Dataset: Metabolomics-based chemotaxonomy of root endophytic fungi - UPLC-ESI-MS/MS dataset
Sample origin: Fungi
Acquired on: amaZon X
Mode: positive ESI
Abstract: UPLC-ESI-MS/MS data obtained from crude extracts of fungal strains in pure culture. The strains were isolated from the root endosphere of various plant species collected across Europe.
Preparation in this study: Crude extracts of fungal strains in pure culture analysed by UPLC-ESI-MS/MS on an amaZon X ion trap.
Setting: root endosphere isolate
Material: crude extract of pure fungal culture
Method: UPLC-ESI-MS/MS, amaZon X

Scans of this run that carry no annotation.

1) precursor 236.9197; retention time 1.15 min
main peaks (over 25%)	159.1479, 160.1044, 175.0682, 176.0689, 179.1539, 191.0309, 193.0272, 205.0410, 206.9962, 208.1948, 217.0291, 219.0630
other peaks (up to 25%)	119.1380, 132.1155, 135.0570, 151.0529, 153.0697, 157.0843, 177.0529, 189.1547, 202.8787, 218.1156

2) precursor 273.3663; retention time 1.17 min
main peaks (over 25%)	144.0848, 255.0931, 256.0921
other peaks (up to 25%)	144.9939, 175.1078, 187.0570, 228.0916, 245.0502, 254.2153

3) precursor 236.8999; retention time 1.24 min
main peaks (over 25%)	121.0559, 133.0615, 157.0184, 159.0066, 175.1223, 176.0175, 177.0495, 185.0402, 189.0998, 191.0631, 193.1259, 203.0521, 207.0600, 208.1473, 217.1089, 219.0963
other peaks (up to 25%)	151.1041, 163.0024, 181.0895, 192.0114, 202.0532, 222.2095

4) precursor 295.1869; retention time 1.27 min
main peaks (over 25%)	275.1129, 277.0964
other peaks (up to 25%)	109.0200, 117.0097, 123.0844, 146.9702, 157.0219, 165.1754, 167.1282, 179.0038, 179.2096, 180.0101, 181.0553, 186.9595, 217.0652, 237.0806, 251.1257, 265.8201, 276.7040, 278.0352

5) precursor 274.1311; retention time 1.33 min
main peaks (over 25%)	144.0658, 242.0217
other peaks (up to 25%)	243.0035, 255.1483, 256.0598

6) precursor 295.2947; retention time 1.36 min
main peaks (over 25%)	277.1368
other peaks (up to 25%)	166.1127, 167.1388, 173.0218, 179.0404, 181.0802, 189.0088, 223.9281, 225.1310, 228.8038, 235.0574, 236.2181, 254.0548, 254.9152, 263.1381, 265.9730, 270.9618, 275.2033, 276.0432, 278.0692, 278.3174, 279.0153

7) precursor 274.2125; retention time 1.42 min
main peaks (over 25%)	242.0139
other peaks (up to 25%)	144.0732, 243.0792, 255.9846

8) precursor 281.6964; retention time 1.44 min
main peaks (over 25%)	180.0401, 247.2269
other peaks (up to 25%)	109.1287, 135.1248, 149.0959, 153.0542, 165.1450, 180.9808, 182.0622, 245.2344, 249.0753, 263.1979, 265.2218

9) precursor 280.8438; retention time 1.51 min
main peaks (over 25%)	180.0360
other peaks (up to 25%)	123.1125, 148.0353, 149.0563, 150.0486, 153.0484, 157.1235, 165.0417, 171.0924, 181.0833, 182.0149, 220.0635, 245.2381, 261.1887, 263.1270, 263.9996

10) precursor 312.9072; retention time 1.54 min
main peaks (over 25%)	109.1147, 147.0613, 149.1517, 151.1187, 175.0450, 191.0185, 237.2502, 239.0985, 248.9136, 250.0227, 251.9540, 255.1443, 257.1828, 265.9400, 271.1469, 276.0060, 277.2167, 293.0748, 293.9983, 295.3639
other peaks (up to 25%)	181.1784, 200.9908

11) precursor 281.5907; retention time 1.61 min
main peaks (over 25%)	180.0416, 247.1705, 265.1884
other peaks (up to 25%)	135.1103, 148.0321, 149.0998, 153.0314, 177.1808, 181.0621, 182.0638, 245.1986, 262.0906, 263.1898

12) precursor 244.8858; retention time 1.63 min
main peaks (over 25%)	120.0876, 186.2242, 215.0727, 217.0511
other peaks (up to 25%)	130.9447, 134.9451, 144.0417, 146.8966, 171.1065, 172.0596, 185.1467, 187.2098, 201.0644, 209.0920, 216.2249, 217.2625, 225.0590, 225.8657, 226.0899, 226.8345, 228.8654, 241.0855

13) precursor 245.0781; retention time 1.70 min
main peaks (over 25%)	120.0575, 186.2259, 187.1811, 217.0644
other peaks (up to 25%)	101.1322, 125.1128, 134.9913, 144.0923, 171.8974, 181.1482, 185.1277, 186.8362, 197.0355, 198.0535, 199.9395, 203.1471, 209.1864, 215.1088, 219.8969, 225.0781, 225.9208, 227.1793

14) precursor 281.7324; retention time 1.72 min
main peaks (over 25%)	180.0335, 247.1961
other peaks (up to 25%)	111.1217, 123.0214, 135.1118, 147.9294, 149.1474, 152.9829, 163.1453, 177.0587, 181.0531, 182.0039, 245.1920, 248.0304, 249.0938, 252.1092, 263.1974, 265.2149

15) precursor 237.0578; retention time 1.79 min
main peaks (over 25%)	119.1045, 121.1174, 135.0657, 148.9876, 159.0869, 160.9913, 173.1257, 177.0817, 179.0927, 189.1004, 190.9225, 191.1322, 193.1189, 205.0783, 206.9912, 217.9734, 219.1577
other peaks (up to 25%)	160.0959, 168.9906, 204.1155, 213.9244, 217.0877

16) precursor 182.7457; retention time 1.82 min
main peaks (over 25%)	121.1469, 123.0762, 139.9217, 157.9553
other peaks (up to 25%)	108.1104, 134.8346, 159.9228, 160.8721

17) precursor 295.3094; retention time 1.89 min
main peaks (over 25%)	277.1168
other peaks (up to 25%)	164.9206, 177.1528, 178.9918, 181.0085, 225.0928, 235.0956, 250.1678, 275.1566

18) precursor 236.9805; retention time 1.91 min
main peaks (over 25%)	109.0783, 121.1624, 137.9619, 143.9644, 177.0533, 185.0166, 187.0220, 189.0943, 190.9205, 191.2047, 193.0286, 203.0205, 206.9815, 209.0993, 217.0874
other peaks (up to 25%)	130.9728, 175.1046, 179.1564, 180.0219, 202.1469, 206.1045, 218.1192

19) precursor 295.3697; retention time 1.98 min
main peaks (over 25%)	277.0703
other peaks (up to 25%)	108.8725, 137.0041, 172.8839, 173.1118, 179.0335, 181.0167, 183.9905, 223.0489, 226.0754, 239.1157, 248.9600, 272.0220, 276.0602, 278.1136, 279.0107, 293.3657

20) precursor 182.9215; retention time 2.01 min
main peaks (over 25%)	123.0797, 141.9143, 152.9734, 163.0269
other peaks (up to 25%)	108.9978, 121.0221, 123.9908, 127.0845, 160.8350, 163.9282

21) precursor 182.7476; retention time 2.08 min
main peaks (over 25%)	109.0335, 123.1132, 148.9562, 153.0966, 159.8963, 163.9597
other peaks (up to 25%)	141.8893, 150.0529, 160.9906, 163.0525, 167.2180

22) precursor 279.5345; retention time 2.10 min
main peaks (over 25%)	180.0457
other peaks (up to 25%)	120.0683, 147.9853, 149.0459, 153.0985, 157.0731, 161.0786, 171.1255, 171.9789, 173.0823, 179.0735, 182.0403, 208.0897, 238.0157, 243.2598, 249.1108, 254.8891, 260.1492, 261.1185, 261.9442, 264.0460

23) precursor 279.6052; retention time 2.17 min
main peaks (over 25%)	180.0173
other peaks (up to 25%)	120.0938, 121.0941, 137.1026, 147.9672, 153.0254, 157.1173, 168.0174, 182.1143, 209.0972, 219.1718, 230.0769, 245.1538, 248.0880, 252.1299, 261.1457, 262.1194, 264.0607

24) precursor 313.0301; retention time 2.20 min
main peaks (over 25%)	109.0809, 163.0607, 237.2099, 239.0884, 240.1483, 251.0856, 255.0523, 257.2224, 259.1851, 277.2213, 293.0524, 295.3004, 295.8039, 297.2180, 297.9000
other peaks (up to 25%)	195.0385, 252.8741, 268.1194, 281.7719, 294.0201, 296.2084, 298.1533

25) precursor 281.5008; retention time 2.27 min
main peaks (over 25%)	180.0236, 247.1782, 265.1996
other peaks (up to 25%)	111.1183, 137.0645, 148.0286, 149.1874, 151.1396, 153.0510, 163.0932, 181.0496, 182.0424, 184.0559, 191.1075, 245.2284, 262.0255, 263.2056

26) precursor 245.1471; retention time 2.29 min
main peaks (over 25%)	120.0936, 144.0357, 199.9779, 217.0973, 225.0830
other peaks (up to 25%)	134.9932, 141.0302, 153.9976, 161.0423, 169.0843, 171.0476, 172.1129, 176.9280, 197.9905, 199.1518, 203.8897, 209.0307, 215.0683, 216.1377, 226.0785, 227.0518, 242.8708

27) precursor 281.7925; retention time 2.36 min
main peaks (over 25%)	180.0395, 247.1866, 265.2082
other peaks (up to 25%)	111.0520, 120.0891, 121.0496, 123.1443, 135.0491, 153.0207, 163.1066, 179.1584, 181.0592, 182.0264, 191.1493, 198.0038, 221.0775, 245.1329, 248.0070, 262.1375, 263.0619, 263.2602, 264.1808

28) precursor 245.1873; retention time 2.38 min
main peaks (over 25%)	120.0907, 186.2247, 217.0377
other peaks (up to 25%)	144.9278, 150.9595, 172.0971, 172.9754, 174.9591, 193.0221, 197.1071, 201.0310, 203.0665, 209.1688, 215.0414, 220.8342, 225.0752, 226.1079, 227.0342, 227.2532, 228.0925, 228.9580, 230.0177

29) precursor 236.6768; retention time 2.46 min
main peaks (over 25%)	153.1679, 159.0642, 175.0584, 176.1882, 189.1756, 191.0510, 205.1772, 207.0428, 213.8575, 217.1727, 218.0899, 219.0652
other peaks (up to 25%)	119.0192, 123.9281, 137.9281, 164.0217, 190.7728, 202.9325, 206.2094, 208.1801, 220.0060, 235.0532

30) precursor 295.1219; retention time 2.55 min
main peaks (over 25%)	277.1059
other peaks (up to 25%)	137.0054, 156.9420, 164.9370, 168.0411, 178.9580, 181.0294, 187.1155, 215.0011, 220.8342, 241.0489, 245.1321, 249.1469, 257.1158, 264.9875, 273.7733, 275.0616, 275.8196, 276.1277, 276.7189, 278.0792, 279.0150

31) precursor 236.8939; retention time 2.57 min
main peaks (over 25%)	147.0800, 156.9148, 159.0379, 160.1264, 167.1314, 175.1027, 177.0498, 189.0648, 191.1400, 194.0103, 203.1026, 204.9057, 206.9481, 207.1729, 213.9025, 217.0973, 219.0782
other peaks (up to 25%)	138.9776, 157.0812, 173.0841, 179.0658, 217.9789

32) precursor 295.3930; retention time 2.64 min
main peaks (over 25%)	179.0275, 277.0870, 277.2374, 278.1156
other peaks (up to 25%)	137.0095, 153.0842, 164.9912, 167.1157, 181.0210, 206.0233, 219.9637, 232.0346, 237.2393, 245.9606, 248.0529, 248.7840, 249.9180, 255.7808, 265.9572, 276.2199, 276.8401, 278.8938

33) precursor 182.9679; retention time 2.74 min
main peaks (over 25%)	109.0901, 122.0528, 123.0849, 159.8721, 162.9280, 163.9611
other peaks (up to 25%)	121.1141, 131.8964, 142.0103, 147.1146, 153.0303, 157.9596, 158.8951, 163.1893, 165.1147, 178.1416, 178.8972

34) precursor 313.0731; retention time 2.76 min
main peaks (over 25%)	177.1388, 251.9628, 253.1162, 257.2442, 257.9677, 270.1334, 281.9592, 293.1309, 294.0244, 295.1933, 296.1026
other peaks (up to 25%)	132.9966, 158.9280, 219.0345, 219.2122, 227.2411, 237.9425, 248.2406, 251.0347, 277.0801, 284.1215, 294.9060

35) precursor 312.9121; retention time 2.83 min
main peaks (over 25%)	133.0017, 151.1158, 163.1164, 165.0919, 235.8342, 237.2781, 239.2991, 252.1043, 253.9288, 257.2305, 267.0712, 277.8967, 293.0472, 294.1869
other peaks (up to 25%)	134.1090, 185.2092, 201.0530, 251.1781, 269.0936, 275.0842, 293.9232, 295.0912

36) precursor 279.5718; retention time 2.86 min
main peaks (over 25%)	180.0018
other peaks (up to 25%)	120.0492, 134.9399, 138.0967, 149.0153, 150.0500, 153.0960, 157.1027, 167.9324, 171.0808, 182.0418, 207.9933, 218.8975, 219.1673, 237.2198, 245.1458, 248.1632, 249.1398, 261.1513, 262.0868, 263.1122, 264.0925

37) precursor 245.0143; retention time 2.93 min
main peaks (over 25%)	120.1099, 186.2160, 217.0823
other peaks (up to 25%)	121.0843, 131.0842, 135.0485, 159.0219, 164.9907, 172.0728, 182.0529, 187.1352, 199.2097, 201.0764, 209.0748, 211.9283, 213.0613, 213.8972, 215.0045, 216.0734, 222.9881, 224.9932, 227.1242

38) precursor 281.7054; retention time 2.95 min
main peaks (over 25%)	180.0262, 247.1950, 265.2289
other peaks (up to 25%)	122.9571, 135.1465, 137.1356, 149.1161, 153.0140, 163.1466, 177.1250, 181.0036, 182.0721, 191.1477, 207.0819, 230.0803, 245.1069, 248.0091, 249.0366, 262.1027, 263.2203

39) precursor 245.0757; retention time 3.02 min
main peaks (over 25%)	120.0746, 135.1699, 144.0135, 186.2135, 187.0952, 217.0176
other peaks (up to 25%)	113.0151, 145.0216, 147.1154, 160.9103, 173.0067, 181.1491, 183.0253, 185.8907, 197.0615, 200.0845, 209.0842, 214.9464, 224.9737, 226.1590, 227.0620, 228.1210

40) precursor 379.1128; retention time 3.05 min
main peaks (over 25%)	159.0605, 160.1468, 228.9904, 251.1693, 252.1592, 253.0461, 267.0541, 287.0533, 295.1309, 297.1212, 334.1407, 355.6788, 361.0724, 361.9615
other peaks (up to 25%)	195.0885, 210.1689, 290.8361, 293.0894, 293.2543, 309.1385, 311.9905, 341.8636

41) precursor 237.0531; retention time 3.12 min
main peaks (over 25%)	105.0531, 121.0129, 156.9939, 159.1326, 161.0603, 171.0534, 175.0908, 176.0219, 189.0898, 190.2159, 191.0982, 193.1400, 206.8961, 207.2102, 207.9722, 209.0702, 212.1819, 214.0645, 217.0640, 218.1065, 218.9564
other peaks (up to 25%)	185.0390

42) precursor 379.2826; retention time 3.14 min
main peaks (over 25%)	132.9903, 171.1017, 187.1314, 210.0534, 211.9906, 225.1385, 227.1391, 251.1234, 252.1474, 253.1910, 283.2523, 334.1261, 335.9931, 337.8968, 345.1156, 346.1968, 352.7100, 356.9157, 360.0682, 360.9675, 361.1410
other peaks (up to 25%)	157.1887

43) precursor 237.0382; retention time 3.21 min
main peaks (over 25%)	159.1159, 175.0535, 176.1253, 207.0432, 208.1031, 217.0175, 219.0080
other peaks (up to 25%)	119.0535, 130.8669, 138.9595, 161.0442, 176.9596, 177.8029, 179.1403, 180.2095, 189.1834, 189.9062, 190.1036, 191.0485, 204.0257, 217.9377, 220.0216

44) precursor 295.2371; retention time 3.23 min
main peaks (over 25%)	179.0139, 181.0175, 277.0903
other peaks (up to 25%)	137.0871, 148.8969, 157.0844, 165.1775, 168.9594, 177.0844, 209.9595, 213.1468, 223.2284, 225.1366, 250.9898, 253.8468, 256.2904, 264.8160, 265.2039, 275.0760, 276.0563, 278.2524, 278.8345

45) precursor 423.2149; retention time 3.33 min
main peaks (over 25%)	202.9944, 212.0843, 222.7749, 239.1560, 293.1703, 317.1346, 324.1475, 343.9498, 351.9274, 363.0053, 369.2108, 376.2392, 378.3693, 379.1881, 382.2051, 401.9683, 403.9650, 404.3361, 404.7047, 405.1211, 406.1519, 421.1107

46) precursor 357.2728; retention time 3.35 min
main peaks (over 25%)	133.0789, 145.1146, 189.0927, 251.0537, 339.0295
other peaks (up to 25%)	151.0932, 163.1103, 176.7846, 177.1441, 190.9721, 195.0243, 207.1933, 211.1190, 265.2030, 269.1921, 283.1823, 288.0631, 313.1645, 319.7411, 321.0345, 336.2717, 339.9659

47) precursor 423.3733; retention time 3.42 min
main peaks (over 25%)	134.0218, 214.0851, 246.0266, 273.0289, 326.0219, 331.0529, 336.8976, 344.9803, 349.1161, 361.9984, 375.9688, 376.3052, 379.2206, 380.9742, 381.3188, 383.2032, 390.4285, 392.1469, 396.9959, 405.9185, 406.1309, 413.3656

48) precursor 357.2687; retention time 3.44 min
main peaks (over 25%)	133.0537, 145.0699, 177.0870, 251.0612, 295.1038
other peaks (up to 25%)	101.0411, 163.1049, 189.0207, 195.0687, 196.0535, 203.1267, 206.8982, 207.1011, 215.0744, 269.0803, 270.0328, 301.1780, 313.1770, 339.1132, 339.2653, 341.1165, 342.0255

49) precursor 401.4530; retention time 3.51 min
main peaks (over 25%)	133.0739, 145.0387, 177.0494, 189.0176, 195.1086, 207.0593, 251.1123, 295.1125, 313.1325, 357.1665, 383.2049
other peaks (up to 25%)	127.0643, 147.1096, 151.0809, 163.0897, 171.1333, 215.0253, 221.0763, 238.9922, 252.0828, 339.1488, 382.1462

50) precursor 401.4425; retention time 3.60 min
main peaks (over 25%)	133.0715, 145.0517, 177.0883, 189.0475, 195.0749, 207.0760, 251.1174, 295.1009, 313.1245, 357.1567
other peaks (up to 25%)	134.0948, 147.0749, 163.0444, 215.0781, 225.0999, 239.0581, 252.0660, 283.0331, 314.1494, 339.1456, 358.1501, 383.1942

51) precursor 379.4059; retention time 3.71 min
main peaks (over 25%)	157.0475, 171.0214, 196.9906, 213.1469, 226.0757, 239.9591, 252.1244, 252.9644, 273.2337, 279.1470, 295.0911, 309.1270, 317.9750, 334.0530, 339.9907, 343.1878, 349.1155, 357.3490, 360.1375, 361.0092, 362.0942, 364.9770

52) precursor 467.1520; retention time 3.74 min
main peaks (over 25%)	344.9199, 384.7834, 391.1078, 393.8106, 393.9938, 403.0497, 404.0023, 423.1250, 429.9633, 431.1120, 447.1093, 448.0746, 449.1674, 450.0397, 451.0620, 454.8033
other peaks (up to 25%)	334.1605, 377.9545, 395.9964, 405.1755, 433.0016, 450.2284

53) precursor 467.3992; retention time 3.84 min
main peaks (over 25%)	335.0896, 379.1659, 423.1507, 448.1356
other peaks (up to 25%)	149.0842, 261.0700, 266.9905, 273.0130, 331.9904, 342.1169, 362.0610, 391.9905, 403.0665, 410.1489, 422.0425, 430.2736, 432.0547, 434.4034, 435.0845, 447.0283, 449.1664, 463.3030

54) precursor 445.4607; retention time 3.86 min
main peaks (over 25%)	133.0601, 145.0583, 177.0630, 189.0455, 195.0958, 207.1088, 215.1006, 239.1043, 251.1067, 295.1451, 339.1268, 357.1679, 401.1987
other peaks (up to 25%)	134.0367, 163.0250, 171.0955, 221.0481, 283.1028, 313.1453, 383.1840, 427.1763, 429.1481

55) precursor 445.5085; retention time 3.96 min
main peaks (over 25%)	133.0777, 145.0845, 177.0628, 189.0666, 215.0830, 239.1033, 339.1482, 357.1533, 401.1494
other peaks (up to 25%)	171.0245, 195.0694, 207.0300, 208.0952, 221.0886, 221.9950, 251.1694, 269.0845, 295.0844, 383.1462, 402.1568, 427.1872, 429.0898

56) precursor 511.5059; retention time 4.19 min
main peaks (over 25%)	423.1739, 467.2210, 468.2003
other peaks (up to 25%)	171.0217, 259.0457, 260.9925, 335.2067, 346.8654, 349.1659, 379.1033, 379.3412, 404.9760, 448.0222, 449.0268, 450.0843, 451.1088, 451.4922, 480.4021, 492.2069, 493.9280, 494.2693, 498.0844

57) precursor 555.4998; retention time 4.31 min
main peaks (over 25%)	405.0963, 423.1057, 449.2275, 465.1877, 467.1779, 511.2264, 511.4253, 512.2962
other peaks (up to 25%)	229.1777, 272.9899, 345.0889, 362.1470, 377.0402, 421.1466, 422.3657, 423.2285, 424.2402, 491.2094, 493.1468, 535.8970, 537.2408, 539.1156

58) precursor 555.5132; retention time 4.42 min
main peaks (over 25%)	215.1155, 257.1155, 261.1780, 310.8030, 449.1409, 467.2678, 469.0532, 491.3343, 493.1874, 505.5530, 511.0447, 511.2428, 513.1516, 524.0593, 526.1157, 536.5532, 538.0586
other peaks (up to 25%)	376.0356, 406.2405, 438.9594, 480.2092, 482.0219

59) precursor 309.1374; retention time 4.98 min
main peaks (over 25%)	123.0448, 141.0941, 151.0134, 159.0651, 169.0320, 291.0519
other peaks (up to 25%)	169.9887, 210.9615, 221.0214, 249.0743, 263.0581, 273.0803, 289.0981, 291.9956

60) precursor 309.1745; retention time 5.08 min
main peaks (over 25%)	123.0609, 141.0972, 151.0314, 159.0785, 169.0256, 291.0377
other peaks (up to 25%)	124.1035, 160.1046, 170.0177, 193.0146, 195.0544, 221.0059, 247.0364, 249.0738, 263.0905, 273.0917, 274.0547, 292.0366

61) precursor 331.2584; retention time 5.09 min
main peaks (over 25%)	232.9864, 313.0478
other peaks (up to 25%)	190.9734, 234.0266, 287.1093, 289.0753, 314.0411

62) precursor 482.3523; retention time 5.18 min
main peaks (over 25%)	328.0637
other peaks (up to 25%)	327.0602, 329.0260, 465.2050, 473.7384

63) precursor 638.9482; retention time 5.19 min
main peaks (over 25%)	331.0661
other peaks (up to 25%)	332.0455, 621.2536, 622.2466
